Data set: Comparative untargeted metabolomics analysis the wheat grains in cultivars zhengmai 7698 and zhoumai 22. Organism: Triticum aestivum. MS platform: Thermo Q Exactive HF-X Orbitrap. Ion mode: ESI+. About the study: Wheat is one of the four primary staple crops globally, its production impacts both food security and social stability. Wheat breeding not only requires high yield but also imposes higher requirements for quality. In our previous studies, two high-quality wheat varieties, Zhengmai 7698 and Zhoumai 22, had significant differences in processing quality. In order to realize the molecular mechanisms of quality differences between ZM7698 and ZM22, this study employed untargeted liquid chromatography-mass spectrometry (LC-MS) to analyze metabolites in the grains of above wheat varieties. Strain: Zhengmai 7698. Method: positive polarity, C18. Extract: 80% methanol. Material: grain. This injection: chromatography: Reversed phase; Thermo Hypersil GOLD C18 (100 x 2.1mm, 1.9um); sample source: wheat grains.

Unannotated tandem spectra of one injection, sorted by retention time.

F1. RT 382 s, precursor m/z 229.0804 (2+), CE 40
{"ions": [[56.9656, 237], [93.0704, 321], [98.9758, 249], [105.0703, 102], [107.0258, 99], [110.9757, 175], [121.0650, 1000], [128.9861, 99], [140.0307, 188], [153.0385, 512], [158.9967, 146], [162.0439, 630], [169.0516, 131], [213.0673, 169]]}

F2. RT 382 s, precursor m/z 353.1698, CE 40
{"ions": [[215.2252, 104], [335.1590, 69], [353.1720, 1000]]}

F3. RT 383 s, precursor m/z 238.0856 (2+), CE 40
{"ions": [[93.0701, 201], [98.9754, 153], [121.0650, 698], [153.0385, 252], [162.0438, 430], [213.0674, 285], [216.6122, 297], [218.0165, 588], [222.0728, 127], [224.0641, 248], [225.0433, 412], [227.0219, 159], [238.0827, 1000], [300.9585, 182]]}

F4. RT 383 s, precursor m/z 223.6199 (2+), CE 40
{"ions": [[57.0694, 66], [196.5968, 34], [207.6070, 334], [208.1085, 67], [216.6121, 1000], [217.1138, 207], [223.6200, 168], [226.0438, 35], [228.1202, 58], [348.1593, 136]]}

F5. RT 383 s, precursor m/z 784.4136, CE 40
{"ions": [[80.1120, 52], [86.0968, 127], [87.9004, 58], [124.9374, 161], [184.0732, 474], [214.1162, 92], [214.1364, 927], [230.0174, 57], [280.0340, 57], [300.9581, 255], [397.8947, 70], [398.2411, 1000], [399.2355, 54], [461.2034, 444]]}

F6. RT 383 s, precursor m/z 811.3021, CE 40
{"ions": [[98.9757, 344], [124.9908, 334], [130.0591, 239], [143.0013, 538], [300.9410, 694], [300.9839, 1000], [425.1357, 342], [443.1345, 358], [571.6917, 249], [709.5556, 558], [805.8562, 367]]}

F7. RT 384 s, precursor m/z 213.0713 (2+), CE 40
{"ions": [[56.9656, 343], [93.0703, 410], [98.9758, 259], [107.0257, 123], [110.9757, 148], [121.0650, 1000], [128.9859, 131], [140.0304, 125], [153.0389, 203], [154.0626, 88], [158.9966, 122], [162.0439, 236], [173.0121, 91], [181.0501, 150]]}

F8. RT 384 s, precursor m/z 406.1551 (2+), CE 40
{"ions": [[98.9757, 132], [105.0701, 1000], [106.0735, 93], [124.9911, 106], [143.0015, 117], [144.0255, 228], [166.0387, 341], [185.0121, 125], [213.8537, 100], [226.0673, 410], [286.0959, 996], [286.5976, 245], [346.1245, 391], [346.6262, 134]]}

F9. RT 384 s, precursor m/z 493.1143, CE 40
{"ions": [[98.9758, 42], [124.9529, 28], [124.9910, 36], [143.0019, 45], [146.9727, 29], [164.9838, 19], [166.9628, 104], [184.9739, 19], [192.9787, 311], [210.9895, 54], [229.0151, 19], [288.9218, 29], [349.1414, 105], [493.1138, 1000]]}

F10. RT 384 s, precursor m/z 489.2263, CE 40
{"ions": [[79.0548, 39], [105.0702, 1000], [119.0493, 100], [213.7480, 84], [213.7742, 47], [353.1710, 32], [443.1028, 39]]}

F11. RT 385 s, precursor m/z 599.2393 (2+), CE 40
{"ions": [[91.0548, 232], [93.0703, 314], [95.0858, 695], [105.0703, 449], [107.0860, 176], [109.1015, 306], [119.2905, 161], [144.0256, 161], [214.8275, 753], [214.8547, 1000], [286.0968, 388], [300.9691, 508], [346.1241, 279], [1000.2986, 162]]}

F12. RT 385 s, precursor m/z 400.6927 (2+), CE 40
{"ions": [[62.9825, 192], [105.0703, 389], [207.6070, 331], [215.5114, 366], [216.6123, 1000], [217.1139, 185], [229.0748, 167], [280.6358, 427], [340.6654, 504], [341.1664, 169], [369.1946, 445], [383.2221, 307], [400.6922, 165], [414.2053, 180]]}
